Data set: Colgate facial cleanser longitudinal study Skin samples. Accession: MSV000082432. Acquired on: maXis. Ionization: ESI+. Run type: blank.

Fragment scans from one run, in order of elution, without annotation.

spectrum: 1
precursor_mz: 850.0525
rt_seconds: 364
peaks:
  850.0468: 234
  809.0114: 304
  808.0014: 999
  693.9980: 80
  676.9825: 93
  675.9770: 184
  659.2835: 104
  579.0438: 65
  552.0255: 69
  549.8184: 81
  543.9719: 128
  431.9533: 88
  411.9369: 75
  387.2343: 71
  368.0031: 80
  293.1768: 111
  266.9249: 73
  247.9871: 88
  245.9357: 179
  236.9584: 128
  212.9109: 96
  175.9899: 107

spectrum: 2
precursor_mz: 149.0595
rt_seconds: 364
peaks:
  149.0601: 999
  126.9723: 223

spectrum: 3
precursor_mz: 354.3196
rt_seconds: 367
peaks:
  354.3217: 438
  352.7163: 162
  349.3146: 162
  336.2999: 107
  332.3073: 178
  331.3012: 999
  311.2514: 91
  311.1942: 117
  286.9809: 107
  271.2202: 175
  259.2008: 123
  242.2897: 260
  209.1179: 217
  185.0498: 243
  179.0669: 146
  176.1119: 149
  147.0821: 84
  121.0688: 182

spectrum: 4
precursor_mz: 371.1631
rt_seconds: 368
peaks:
  371.1654: 999
  369.4015: 66
  369.1479: 92
  352.2259: 96
  347.0809: 96
  319.2924: 70
  315.1960: 144
  258.8857: 80
  243.3058: 138
  236.1320: 102
  199.0785: 76
  173.1305: 88

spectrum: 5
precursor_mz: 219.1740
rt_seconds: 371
peaks:
  219.1713: 999
  203.1465: 180
  175.0715: 293
  162.0131: 234
  123.0459: 234

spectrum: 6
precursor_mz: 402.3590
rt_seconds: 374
peaks:
  402.3531: 999
  400.3115: 96
  384.3701: 90
  383.2625: 74
  381.0722: 90
  344.1659: 153
  284.2743: 281
  283.2639: 167
  283.2036: 94
  200.0815: 113
  177.0873: 111
  171.1373: 107
  139.1196: 113
  91.0548: 102

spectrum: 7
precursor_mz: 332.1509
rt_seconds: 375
peaks:
  330.3140: 157
  315.1060: 161
  312.2284: 157
  307.2064: 118
  272.0514: 175
  248.9639: 183
  224.1281: 227
  206.1355: 192
  200.9608: 122
  152.9993: 157
  149.0591: 999

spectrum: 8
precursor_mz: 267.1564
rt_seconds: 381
peaks:
  267.1547: 999
  251.1174: 114
  231.2073: 92
  209.1092: 152
  193.0736: 98
  181.0871: 62
  107.0565: 269

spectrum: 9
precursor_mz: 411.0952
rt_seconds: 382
peaks:
  411.0968: 999
  409.2395: 68
  345.2066: 146
  329.3122: 121
  317.2404: 43
  313.2065: 156
  312.2957: 160
  311.1918: 164
  294.9878: 334
  287.1530: 206
  287.0571: 85
  258.0429: 156
  257.0432: 149
  251.1612: 171
  234.0832: 238
  223.2078: 192
  101.0569: 199

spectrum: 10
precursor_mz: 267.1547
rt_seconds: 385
peaks:
  267.1560: 999
  251.2335: 143
  249.2206: 183
  226.1460: 57
  207.0576: 200
  190.1283: 131
  177.1283: 163
  149.0852: 137
  119.9968: 191

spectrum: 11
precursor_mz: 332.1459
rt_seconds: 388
peaks:
  330.1870: 155
  329.2100: 128
  312.1958: 133
  307.2090: 159
  301.2122: 248
  283.2383: 164
  261.1574: 208
  233.0818: 234
  150.0634: 172
  149.0577: 999

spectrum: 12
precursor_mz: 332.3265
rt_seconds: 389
peaks:
  332.3310: 999
  330.1647: 57
  313.2420: 115
  291.1509: 109
  278.9836: 55
  273.0985: 129
  272.8787: 76
  241.2681: 146
  240.2681: 137
  205.1272: 142
  149.0535: 64
  133.0875: 43
  91.0522: 123

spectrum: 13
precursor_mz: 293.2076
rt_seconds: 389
peaks:
  293.2120: 999
  291.1189: 408
  277.1418: 423
  219.1790: 408
  217.1899: 197
  205.1580: 80

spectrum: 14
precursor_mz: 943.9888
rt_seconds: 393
peaks:
  943.9974: 999
  880.4575: 55
  683.3705: 79
  639.7355: 32
  638.2087: 152
  599.0194: 61
  583.1866: 55
  551.1774: 115
  385.1761: 55
  377.9280: 69
  373.1154: 67
  225.1520: 95

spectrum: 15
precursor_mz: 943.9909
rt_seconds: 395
peaks:
  943.9956: 999
  904.3169: 53
  767.0179: 74
  703.8989: 96
  628.9138: 109
  628.3474: 93
  516.7852: 40
  437.1851: 168
  337.0399: 208

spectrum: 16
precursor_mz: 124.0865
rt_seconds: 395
peaks:
  124.0877: 999
  107.0600: 154

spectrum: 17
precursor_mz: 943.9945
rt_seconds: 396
peaks:
  929.4391: 399
  886.9340: 369
  871.0647: 846
  693.2958: 645
  685.1988: 461
  671.3259: 999
  665.4181: 399
  615.0783: 461
  498.8748: 846
  446.1866: 907
  407.4328: 215
  383.1762: 876
  371.1544: 553
  345.2341: 769
  337.0923: 814
  321.1667: 569
  293.2083: 569
  270.9714: 753
  209.0879: 645
  187.1386: 707

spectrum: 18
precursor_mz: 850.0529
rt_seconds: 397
peaks:
  850.0502: 248
  819.6753: 49
  812.8010: 56
  809.0122: 186
  808.0169: 999
  693.9944: 60
  677.0063: 68
  675.9805: 293
  655.9775: 116
  563.9580: 203
  471.9401: 79
  451.9634: 103
  377.2482: 118
  339.9443: 69
  320.9334: 156
  319.9289: 98
  312.3149: 62
  236.9581: 210
  206.0108: 69
  204.9659: 98

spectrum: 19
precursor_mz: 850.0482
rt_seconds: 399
peaks:
  850.0413: 338
  808.0053: 999
  707.3366: 68
  695.9974: 74
  677.0014: 64
  635.9537: 64
  584.9960: 78
  583.9800: 74
  563.9539: 101
  543.9494: 230
  507.8004: 82
  501.0303: 100
  457.3080: 69
  451.9360: 94
  431.9697: 69
  359.9388: 61
  299.9255: 88
  293.1689: 61
  293.1381: 69
  236.9529: 97
  230.8374: 62
  175.9890: 88

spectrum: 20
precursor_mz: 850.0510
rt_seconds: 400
peaks:
  850.0458: 184
  808.9941: 173
  808.0551: 193
  807.9949: 999
  676.9849: 118
  587.2234: 136
  585.1508: 108
  564.0675: 83
  544.9357: 100
  522.9910: 82
  501.9546: 82
  452.9316: 157
  440.0010: 148
  431.9322: 83
  360.9221: 140
  350.1986: 140
  349.9863: 99
  299.9263: 104
  282.8563: 85
  277.9846: 93
  248.9196: 89
  221.9864: 82

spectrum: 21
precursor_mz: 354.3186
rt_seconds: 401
peaks:
  354.3192: 990
  350.3096: 162
  349.3143: 154
  333.2990: 131
  332.3029: 310
  331.3005: 999
  331.1516: 63
  331.0089: 111
  313.3022: 125
  296.1604: 80
  295.2793: 199
  295.1657: 65
  294.1423: 145
  293.2065: 134
  287.0645: 105
  265.2022: 165
  243.1246: 131
  230.1476: 202
  169.0515: 179
  163.1500: 97
  113.0777: 367
  99.0616: 202

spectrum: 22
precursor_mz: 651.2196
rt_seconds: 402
peaks:
  649.4509: 78
  649.2047: 44
  648.3122: 58
  607.3393: 125
  523.1183: 67
  437.2465: 67
  431.0746: 55
  382.7398: 103
  369.8069: 71
  367.2188: 65
  357.1647: 104
  353.1739: 71
  349.1788: 58
  339.1146: 51
  338.1071: 290
  337.2369: 46
  337.1035: 999
  309.1694: 118
  298.1242: 57
  281.1301: 57

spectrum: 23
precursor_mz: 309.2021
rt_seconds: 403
peaks:
  309.2031: 999
  307.2211: 83
  307.1458: 177
  291.2074: 94
  268.1974: 216
  253.1047: 173
  230.1021: 161
  213.1254: 193
  171.1135: 201
  168.8687: 208
  116.9831: 212

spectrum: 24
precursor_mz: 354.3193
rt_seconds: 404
peaks:
  354.3169: 725
  352.2288: 140
  349.2917: 138
  333.2991: 186
  332.3128: 224
  331.3036: 999
  323.1958: 96
  318.2250: 134
  313.2958: 385
  308.8720: 90
  308.2607: 100
  293.2122: 84
  242.2800: 100
  239.0833: 119
  230.1387: 188
  207.0654: 167
  202.8739: 82
  153.1612: 171
  141.1045: 142
  135.0873: 173
  117.0698: 341
  95.0181: 75

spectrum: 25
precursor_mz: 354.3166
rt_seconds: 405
peaks:
  354.3164: 769
  352.2135: 235
  352.1917: 157
  349.3067: 548
  333.2952: 249
  331.2974: 999
  320.2526: 110
  319.2176: 97
  313.9106: 78
  311.2675: 170
  297.2995: 184
  295.2724: 152
  237.1160: 230
  139.1432: 258
  115.0837: 249
  99.0619: 331
  95.0823: 350
  95.0372: 364

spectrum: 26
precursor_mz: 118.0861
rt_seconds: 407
peaks:
  118.1280: 160
  118.0854: 999

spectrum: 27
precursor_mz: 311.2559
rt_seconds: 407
peaks:
  311.2520: 999
  309.7350: 74
  309.2480: 145
  293.2061: 234
  293.1765: 200
  284.2565: 137
  271.2404: 223
  255.1373: 71
  253.1604: 223
  211.1728: 197
  185.0736: 134
  173.1141: 193
  128.0777: 141

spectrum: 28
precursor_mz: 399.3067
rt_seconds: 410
peaks:
  399.3036: 999
  397.3260: 65
  397.1795: 89
  397.0926: 39
  354.1451: 69
  352.1843: 60
  340.1783: 77
  337.2114: 90
  321.2091: 74
  279.1269: 87
  265.0623: 55

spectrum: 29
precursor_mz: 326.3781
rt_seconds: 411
peaks:
  326.3745: 999
  321.1945: 152
  316.1816: 41
  305.2642: 128
  191.1123: 113
  184.2005: 97
  113.1000: 159

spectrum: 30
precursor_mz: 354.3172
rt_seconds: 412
peaks:
  354.3180: 621
  352.1691: 123
  350.3142: 86
  335.3068: 66
  334.2196: 115
  333.3148: 88
  332.3098: 144
  331.3006: 999
  314.3160: 94
  313.3007: 159
  295.2684: 59
  268.7722: 58
  251.2748: 74
  246.2314: 70
  234.2008: 88
  230.1312: 42
  191.1446: 85
  174.9762: 59
  125.1270: 42
  123.9487: 51
  78.0068: 102
  77.0058: 102

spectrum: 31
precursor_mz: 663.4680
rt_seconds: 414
peaks:
  663.4601: 999
  661.3463: 115
  661.2966: 82
  625.3477: 136
  581.9898: 189
  464.3512: 80
  413.2639: 121
  365.1436: 139
  351.1756: 304
  347.0419: 115
  337.0941: 180
  311.2835: 144
  249.2194: 106
  248.2143: 177
  209.1640: 141
  189.8596: 74
  143.1020: 180
  123.0383: 121
  111.0819: 97

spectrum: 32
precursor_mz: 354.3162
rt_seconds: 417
peaks:
  354.3196: 834
  332.3098: 418
  331.3026: 999
  328.9996: 96
  318.2018: 91
  317.1723: 170
  315.1905: 67
  314.2873: 125
  313.2804: 61
  242.2038: 101
  214.1073: 165
  211.0900: 85
  165.0863: 139
  161.1097: 170
  122.0713: 117
  95.0849: 173

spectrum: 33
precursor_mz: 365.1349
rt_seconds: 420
peaks:
  365.1360: 999
  363.2845: 32
  363.2558: 29
  363.1144: 12
  344.1706: 33
  337.1689: 25
  319.1530: 52
  303.1436: 30
  291.1120: 43
  284.1300: 10
  281.1287: 51
  249.1083: 27
  232.1293: 37
  224.0164: 30
  209.0488: 27
  167.0644: 40

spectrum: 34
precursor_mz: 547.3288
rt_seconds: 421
peaks:
  547.3243: 61
  509.2847: 429
  490.2881: 50
  489.2942: 66
  488.3028: 373
  487.2980: 999
  432.2302: 61
  431.2377: 408
  376.1756: 120
  375.1738: 831
  337.1010: 60
  333.1621: 44
  320.1094: 41
  319.1067: 286
  297.1296: 41
  267.1142: 54
  264.0554: 46
  263.0483: 479
  155.0916: 40

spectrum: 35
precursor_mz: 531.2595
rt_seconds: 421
peaks:
  531.2629: 999
  515.2428: 26
  488.3024: 36
  488.1967: 41
  487.3022: 66
  486.1757: 31
  433.9382: 38
  431.2358: 30
  376.1688: 57
  375.1690: 108
  371.1709: 35
  363.1249: 67
  321.2317: 39
  313.0829: 33
  311.0825: 56
  289.1555: 49
  263.0436: 67
  237.1079: 30
  209.1156: 72
  187.0624: 69
  165.0893: 47
  118.0862: 38

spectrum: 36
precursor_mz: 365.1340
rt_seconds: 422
peaks:
  365.1333: 999
  363.3075: 41
  363.1703: 109
  363.1418: 53
  347.2675: 41
  345.2430: 41
  337.1736: 51
  318.1619: 41
  306.1398: 35
  305.2395: 52
  251.0443: 148
  217.1001: 50
  193.0884: 60
  137.0594: 97

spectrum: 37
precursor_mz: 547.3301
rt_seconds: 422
peaks:
  545.3679: 78
  510.2656: 72
  509.2836: 294
  505.3195: 57
  489.3027: 206
  488.3020: 363
  487.2960: 999
  432.2291: 105
  431.2334: 418
  377.1597: 49
  376.1761: 258
  375.1698: 848
  337.1125: 116
  320.1197: 46
  319.1087: 315
  305.1326: 42
  282.0469: 61
  267.1595: 47
  264.0451: 54
  263.0439: 491
  184.1404: 46
  167.1388: 44

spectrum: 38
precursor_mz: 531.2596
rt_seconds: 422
peaks:
  531.2598: 999
  490.2943: 52
  489.2938: 110
  488.3117: 85
  487.2981: 359
  442.7860: 29
  433.2393: 73
  432.2457: 84
  431.2263: 58
  391.0143: 58
  385.1347: 26
  377.1888: 132
  375.1699: 616
  337.1168: 76
  319.2289: 58
  319.1130: 126
  269.1422: 85
  261.1062: 84
  227.1212: 122
  217.0955: 100
  109.1030: 100

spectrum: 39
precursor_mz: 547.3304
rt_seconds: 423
peaks:
  547.3286: 77
  510.2835: 43
  509.2837: 326
  489.2960: 86
  488.2997: 362
  487.2979: 999
  432.2367: 77
  431.2272: 273
  377.1879: 72
  376.1787: 121
  375.1733: 726
  365.1420: 60
  362.9381: 58
  319.1076: 287
  289.9328: 41
  279.0058: 41
  264.0493: 91
  263.0467: 483

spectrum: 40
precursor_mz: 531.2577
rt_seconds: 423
peaks:
  531.2606: 999
  521.4634: 54
  515.2185: 89
  488.2970: 311
  487.2916: 180
  453.4099: 96
  431.2261: 126
  377.1752: 148
  376.1691: 133
  375.1763: 62
  319.3478: 72
  319.1091: 91
  290.1417: 76
  255.1412: 47
  243.1542: 79
  209.0791: 141
  178.8982: 57

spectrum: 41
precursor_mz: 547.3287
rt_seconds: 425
peaks:
  545.3791: 99
  523.4238: 84
  509.2934: 140
  503.8829: 75
  489.3009: 55
  488.2979: 211
  487.2932: 876
  432.2568: 78
  431.2305: 315
  393.1889: 102
  376.1716: 196
  375.1744: 999
  337.1227: 51
  319.9298: 61
  319.1066: 417
  298.3421: 102
  264.0431: 57
  263.0487: 426
  251.0984: 87
  245.2350: 73
  228.9066: 60
  117.9611: 82

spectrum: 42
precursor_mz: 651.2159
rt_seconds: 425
peaks:
  562.3633: 55
  533.2785: 65
  531.2612: 43
  511.2898: 67
  509.2733: 53
  473.3766: 48
  462.8790: 67
  443.2847: 69
  369.1866: 48
  338.1031: 208
  337.1046: 999
  336.2248: 65
  319.2217: 51
  319.1696: 60
  309.1622: 92
  295.1257: 57
  291.1609: 64
  277.1404: 78
  163.1013: 97
  99.0818: 116

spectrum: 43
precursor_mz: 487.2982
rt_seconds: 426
peaks:
  487.3016: 947
  485.3623: 74
  485.2625: 93
  485.1063: 528
  433.2393: 285
  432.2361: 96
  431.2310: 999
  393.1738: 85
  377.4271: 104
  377.1915: 76
  377.1678: 78
  376.1806: 119
  375.1698: 953
  337.0980: 70
  319.1110: 600
  266.0094: 69
  264.0547: 432
  263.0468: 334
  256.8225: 67
  247.1541: 83
  208.0589: 100
  177.0135: 137

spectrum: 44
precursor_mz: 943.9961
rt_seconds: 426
peaks:
  943.9824: 999
  941.5065: 41
  941.3954: 88
  862.0827: 147
  757.0305: 59
  672.2625: 107
  573.1791: 251
  531.2595: 288
  429.8859: 159
  388.7516: 181
  264.7739: 221

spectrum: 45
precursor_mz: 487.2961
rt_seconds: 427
peaks:
  487.3033: 999
  485.2491: 123
  485.1100: 601
  445.3955: 70
  432.2323: 336
  431.2391: 859
  377.1798: 115
  376.1743: 457
  375.1701: 778
  356.2536: 64
  351.0061: 70
  337.0965: 98
  320.1071: 125
  319.1126: 147
  292.0854: 100
  264.0495: 87
  263.0461: 168
  255.0878: 157
  249.1112: 77
  247.0925: 166
  222.1586: 115

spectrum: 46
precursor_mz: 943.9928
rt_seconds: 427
peaks:
  943.9926: 999
  766.5264: 126
  727.5958: 111
  694.1253: 111
  672.2499: 89
  603.1775: 100
  501.7839: 44
  470.9813: 115
  379.0002: 126
  337.0959: 129
  298.1088: 89
  201.9733: 66
  174.1552: 89

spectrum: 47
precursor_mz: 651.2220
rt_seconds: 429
peaks:
  648.3538: 64
  557.0192: 62
  509.2926: 47
  503.3953: 45
  492.6782: 92
  489.3662: 42
  432.0888: 44
  339.1178: 74
  338.1021: 306
  337.8058: 64
  337.1062: 999
  335.1912: 44
  332.9720: 84
  327.1923: 71
  314.9987: 81
  313.1456: 62
  308.1013: 91
  283.2563: 81
  269.9366: 71
  269.2415: 89
  196.8613: 81

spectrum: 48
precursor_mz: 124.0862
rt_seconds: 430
peaks:
  124.0856: 999
  117.9650: 25

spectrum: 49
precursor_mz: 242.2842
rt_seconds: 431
peaks:
  242.2812: 999
  216.1240: 32
  213.0472: 56
  205.1983: 172

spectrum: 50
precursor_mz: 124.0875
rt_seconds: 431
peaks:
  124.0890: 999
  123.1023: 91
  123.0909: 95

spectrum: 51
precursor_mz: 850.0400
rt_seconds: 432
peaks:
  850.0469: 330
  848.4948: 60
  847.4279: 60
  809.0391: 76
  808.0016: 999
  679.0027: 63
  675.9701: 116
  655.9686: 62
  541.9459: 63
  520.9975: 88
  480.0022: 63
  451.9496: 69
  411.9353: 77
  395.1992: 72
  348.9695: 72
  337.9347: 75
  335.1012: 66
  299.9178: 65
  292.1684: 63
  266.1692: 63
  236.9631: 66
  158.8403: 77

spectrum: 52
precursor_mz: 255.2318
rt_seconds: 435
peaks:
  255.2286: 999
  239.1289: 191
  238.2222: 297
  237.2268: 929
  234.1316: 300
  227.0537: 258
  219.2115: 796
  208.0087: 226
  194.0882: 199
  191.9988: 226
  189.9942: 328
  188.0027: 164
  181.1590: 211
  171.1426: 215
  158.0661: 70
  149.1344: 464
  115.0752: 222
  111.1125: 207
  101.0588: 293
  93.0628: 312
  85.1024: 535
  81.0685: 215

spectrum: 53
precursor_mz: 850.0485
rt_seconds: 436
peaks:
  850.0490: 290
  808.9857: 179
  808.0011: 999
  756.7786: 63
  693.9907: 79
  685.1300: 69
  675.9696: 88
  636.0109: 124
  618.2054: 68
  584.9521: 69
  583.9843: 91
  563.9832: 77
  563.9604: 55
  543.9479: 80
  451.9422: 62
  448.1039: 62
  431.2089: 62
  365.1369: 55
  321.1620: 61
  302.1455: 80
  185.9500: 69
  175.1261: 105

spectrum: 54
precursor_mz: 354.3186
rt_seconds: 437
peaks:
  354.3193: 999
  352.2236: 52
  349.3180: 146
  333.3107: 120
  332.3069: 285
  331.3016: 985
  313.2915: 337
  266.0321: 66
  251.2795: 53
  243.1327: 50
  239.1349: 117
  233.1987: 60
  224.2295: 88
  177.1338: 61
  157.1121: 57
  149.0949: 54
  147.1127: 52
  147.0829: 125
  140.1447: 85
  117.0715: 59
  113.0747: 69
  111.0664: 69

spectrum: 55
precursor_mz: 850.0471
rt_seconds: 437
peaks:
  850.0486: 758
  809.0007: 318
  808.0081: 999
  676.9753: 154
  675.9663: 279
  656.9835: 145
  655.9539: 131
  655.9185: 103
  531.2172: 105
  519.2541: 222
  517.3286: 98
  419.2751: 84
  401.2167: 140
  358.9054: 124
  356.9401: 117
  348.9735: 161
  341.2331: 101
  319.9400: 105
  289.9417: 82
  248.9158: 82
  245.9349: 131
  97.0642: 119

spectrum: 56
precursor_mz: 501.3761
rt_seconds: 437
peaks:
  501.3819: 999
  499.2794: 66
  499.2410: 122
  498.2915: 188
  440.2385: 79
  439.0528: 118
  365.1414: 84
  312.7756: 82
  305.1542: 91
  244.9748: 100
  244.1438: 172
  216.1196: 39
  181.0947: 86
  164.9289: 109

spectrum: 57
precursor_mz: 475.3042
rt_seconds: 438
peaks:
  475.3032: 290
  473.3437: 148
  473.2498: 160
  420.2341: 296
  419.2386: 737
  417.2507: 172
  415.1333: 154
  381.1771: 166
  364.1730: 211
  363.1749: 999
  360.1438: 145
  308.0105: 106
  307.1117: 941
  283.1136: 241
  252.0480: 302
  251.0492: 453
  171.0691: 229

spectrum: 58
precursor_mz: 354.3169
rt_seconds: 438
peaks:
  354.3152: 999
  351.3194: 45
  349.3274: 40
  332.3042: 123
  331.3036: 783
  313.2931: 59
  301.1711: 61
  293.1676: 50
  287.1978: 41
  253.2843: 43
  251.2744: 43
  231.1325: 46
  153.1669: 46
  147.0832: 98
  145.1039: 52
  135.0877: 60
  129.0737: 40
  115.0721: 40
  113.0721: 40
  95.0151: 70
  93.0404: 59
  79.0181: 40

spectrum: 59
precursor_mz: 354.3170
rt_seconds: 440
peaks:
  354.3176: 999
  352.2200: 108
  349.3115: 156
  337.1635: 81
  333.3028: 146
  332.3119: 178
  331.3021: 955
  314.3001: 92
  313.2939: 195
  309.2220: 78
  289.1378: 79
  267.1142: 88
  251.1258: 101
  245.2157: 102
  234.1160: 72
  230.1429: 66
  225.1175: 84
  209.0930: 79
  207.2081: 117
  111.0657: 131
  101.0669: 82
  87.0224: 75

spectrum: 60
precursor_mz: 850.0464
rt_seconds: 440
peaks:
  850.0472: 519
  811.0068: 71
  809.0050: 82
  808.0070: 999
  805.5375: 74
  675.9917: 175
  590.1797: 83
  543.9580: 70
  462.0077: 76
  452.9394: 74
  388.9843: 98
  384.2012: 74
  369.2042: 99
  360.9524: 70
  320.9236: 76
  319.9373: 112
  310.2311: 71
  299.9327: 73
  256.9811: 89
  251.1254: 70
  231.0967: 102
  214.9556: 102
